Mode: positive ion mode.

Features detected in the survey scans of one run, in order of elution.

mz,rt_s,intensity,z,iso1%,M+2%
325.119,249,1.2e1,-,-,-
114.974,250,1.8e1,-,-,-
113.947,250,1.4e1,-,-,-
125.973,252,2.3e1,-,-,-
128.961,252,1.5e1,-,-,-
158.014,252,1.4e1,-,-,-
179.002,253,1.5e1,-,-,-
124.969,253,1.1e1,-,-,-
155.979,253,1.0e1,-,-,-
119.963,254,1.8e1,-,-,-
129.066,259,2.1e1,-,-,-
127.048,259,1.6e1,-,-,-
514.278,260,2.0e1,-,-,-
297.100,261,1.7e1,-,-,-
680.139,262,2.4e1,-,-,-
542.281,263,2.5e1,-,-,-
130.976,265,1.3e1,-,-,-
142.998,268,2.2e1,-,-,-
158.013,268,1.0e1,-,-,-
147.949,269,1.7e1,-,-,-
185.938,269,1.1e1,-,-,-
161.983,269,7.0e0,-,-,-
100.966,270,2.0e1,-,-,-
108.521,270,8.1e0,-,-,-
118.966,270,6.6e0,-,-,-
124.966,271,1.0e1,-,-,-
184.935,271,9.1e0,-,-,-
139.997,272,2.2e1,-,-,-
130.972,272,1.8e1,-,-,-
109.974,272,1.2e1,-,-,-
182.977,273,2.2e1,-,-,-
119.966,274,1.3e1,-,-,-
128.043,274,6.1e0,-,-,-
281.077,275,2.3e1,-,-,-
531.847,278,2.4e1,-,-,-
129.064,279,2.8e1,-,-,-
548.105,279,1.4e1,-,-,-
716.167,280,1.5e1,-,-,-
267.913,280,1.4e1,-,-,-
736.358,281,1.7e1,-,-,-
